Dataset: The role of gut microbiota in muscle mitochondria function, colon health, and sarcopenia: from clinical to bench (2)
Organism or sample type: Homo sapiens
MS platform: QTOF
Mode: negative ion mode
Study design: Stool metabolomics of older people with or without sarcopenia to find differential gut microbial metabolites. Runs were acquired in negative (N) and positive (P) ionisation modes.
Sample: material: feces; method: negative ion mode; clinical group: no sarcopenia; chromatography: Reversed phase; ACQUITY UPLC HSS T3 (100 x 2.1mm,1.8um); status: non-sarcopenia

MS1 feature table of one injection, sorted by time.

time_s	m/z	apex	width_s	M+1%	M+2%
750	186.883	3.2e2	4	-	-
750	181.839	2.4e2	3	-	-
751	297.732	3.6e2	8	-	-
751	197.930	4.5e2	18	-	-
752	200.905	4.9e2	11	-	-
752	92.929	3.7e2	10	-	-
752	148.968	3.5e2	13	-	-
752	141.017	5.8e2	14	-	-
752	184.884	4.3e2	7	-	-
754	146.966	1.1e3	16	-	-
754	119.947	5.7e2	22	-	-
754	173.886	3.6e2	5	-	-
755	113.989	3.2e2	4	-	-
756	179.841	9.8e2	12	-	-
756	223.848	8.4e2	13	-	-
756	981.015	2.9e2	10	-	-
756	177.845	9.0e2	11	-	-
756	146.938	2.9e2	3	-	-
757	201.890	4.2e2	9	-	-
757	268.953	3.5e2	5	-	-
757	127.871	6.0e2	13	-	-
758	125.874	8.3e2	10	-	-
758	181.938	4.2e2	13	-	-
759	122.894	5.9e2	11	-	-
759	226.825	3.2e2	14	-	-
759	257.923	4.3e2	16	-	-
761	305.796	2.9e2	5	-	-
761	196.885	6.6e2	15	-	-
761	472.771	3.2e2	6	-	-
762	238.888	6.6e2	29	-	-
762	115.921	5.1e2	12	-	-
762	250.846	3.5e2	8	-	-
762	80.957	2.9e2	4	-	-
762	294.891	2.8e2	4	-	-
763	87.926	4.3e2	75	-	-
763	271.837	3.2e2	4	-	-
763	352.823	1.0e3	21	-	-
763	450.790	3.8e2	13	-	-
764	368.790	6.4e2	12	-	-
764	212.901	4.6e2	26	-	-
764	332.838	3.4e2	10	-	-
764	150.938	7.7e2	24	-	-
764	218.886	4.7e2	17	-	-
764	219.851	3.5e2	5	-	-
765	314.874	6.5e2	18	-	-
765	374.805	5.7e2	21	-	-
765	172.881	2.5e2	3	-	-
765	179.882	1.1e3	16	-	-
765	196.924	3.5e2	18	-	-
766	243.845	7.7e2	19	-	-
767	270.829	9.1e2	31	-	-
767	166.910	8.1e2	34	-	-
767	152.917	7.2e2	15	-	-
767	384.760	5.3e2	19	-	-
767	195.877	3.7e2	10	-	-
767	234.871	3.2e2	13	-	-
768	346.814	4.6e2	23	-	-
768	245.866	4.6e2	10	-	-
768	265.918	3.7e2	16	-	-
768	406.743	3.7e2	3	-	-
768	336.857	6.1e2	28	-	-
768	260.874	3.9e2	7	-	-
769	405.828	4.6e2	21	-	-
769	488.738	3.4e2	11	-	-
769	251.845	3.4e2	9	-	-
769	294.891	2.5e2	2	-	-
769	248.845	5.8e2	23	-	-
769	113.989	4.7e2	16	-	-
770	503.702	4.4e2	20	-	-
770	390.772	4.4e2	22	-	-
770	345.808	3.6e2	8	-	-
770	183.877	5.7e2	22	-	-
770	245.843	4.3e2	12	-	-
770	180.831	4.2e2	55	-	-
770	218.904	4.0e2	19	-	-
770	271.836	3.4e2	3	-	-
770	1036.994	3.1e2	4	-	-
771	209.903	2.9e2	6	-	-
772	200.945	3.5e2	20	-	-
773	367.788	7.1e2	19	-	-
773	249.841	4.0e2	20	-	-
773	287.831	5.4e2	26	-	-
773	95.952	3.6e2	15	-	-
774	389.769	6.6e2	22	-	-
775	329.841	6.4e2	30	-	-
776	178.963	6.1e2	3	-	-
776	272.828	3.8e2	17	-	-
778	226.824	2.9e2	7	-	-
780	172.880	3.2e2	3	-	-
780	514.891	2.4e2	3	-	-
781	203.858	4.7e2	60	-	-
781	178.963	4.3e2	10	-	-
781	245.843	3.5e2	4	-	-
782	1036.993	2.9e2	11	-	-
782	305.797	4.9e2	40	-	-
782	247.866	2.4e2	5	-	-
783	145.862	3.3e2	5	-	-
783	168.912	2.9e2	6	-	-
784	223.822	3.9e2	13	-	-
785	221.824	5.8e2	22	-	-
785	226.824	3.2e2	5	-	-
785	305.880	2.5e2	4	-	-
786	130.943	3.1e2	3	-	-
786	983.989	3.0e2	6	-	-
789	273.828	2.9e2	4	-	-
791	199.761	3.1e2	4	-	-
792	209.949	3.4e2	3	-	-
792	272.888	2.3e2	4	-	-
793	195.906	2.9e2	13	-	-
794	223.823	4.4e2	10	-	-
794	257.819	4.1e2	42	-	-
796	178.963	3.5e2	12	-	-
796	121.922	3.4e2	3	-	-
796	275.824	2.9e2	6	-	-
796	181.937	2.8e2	7	-	-
796	955.967	2.6e2	9	-	-
796	981.016	3.5e2	12	-	-
797	116.911	3.9e2	2	-	-
801	238.891	2.7e2	5	-	-
801	514.893	2.9e2	6	-	-
802	221.826	5.8e2	3	-	-
802	217.860	2.8e2	7	-	-
802	1036.993	2.9e2	4	-	-
803	329.842	3.6e2	11	-	-
803	146.938	2.8e2	4	-	-
803	119.947	2.8e2	5	-	-
804	149.918	3.6e2	10	-	-
805	268.953	2.7e2	7	-	-
806	273.827	3.1e2	3	-	-
807	267.937	3.6e2	4	-	-
808	223.822	3.1e2	7	-	-
808	200.945	3.0e2	4	-	-
808	514.892	2.9e2	5	-	-
809	146.939	3.4e2	8	-	-
809	181.938	3.4e2	10	-	-
809	305.797	3.0e2	4	-	-
809	172.881	2.8e2	5	-	-
811	192.933	4.3e2	7	-	-
811	255.860	3.5e2	7	-	-
811	195.906	3.5e2	15	-	-
814	141.843	3.6e2	7	-	-
814	204.863	3.3e2	19	-	-
815	178.951	4.1e2	9	-	-
815	160.811	4.0e2	4	-	-
815	330.748	2.5e2	6	-	-
817	305.798	3.2e2	3	-	-
817	147.946	3.1e2	3	-	-
818	247.867	2.8e2	5	-	-
819	955.968	2.9e2	6	-	-
819	208.928	2.9e2	5	-	-
819	292.896	2.7e2	13	-	-
821	149.917	4.1e2	7	-	-
821	192.933	2.5e2	6	-	-
821	146.939	4.0e2	12	-	-
821	217.861	3.6e2	7	-	-
821	168.913	3.2e2	7	-	-
822	81.954	3.1e2	6	-	-
823	1036.991	2.8e2	4	-	-
825	227.931	4.4e2	36	-	-
825	267.938	4.0e2	21	-	-
825	59.015	3.6e2	6	-	-
826	245.895	6.7e2	42	-	-
826	139.873	3.0e2	3	-	-
827	178.962	2.7e2	5	-	-
827	208.930	3.8e2	31	-	-
827	275.824	2.7e2	6	-	-
827	172.881	2.5e2	2	-	-
828	393.892	3.4e2	21	-	-
830	1036.993	2.7e2	5	-	-
832	143.991	2.8e2	4	-	-
832	195.906	3.0e2	3	-	-
833	115.040	3.3e2	4	-	-
834	206.861	2.5e2	5	-	-
835	223.822	3.1e2	8	-	-
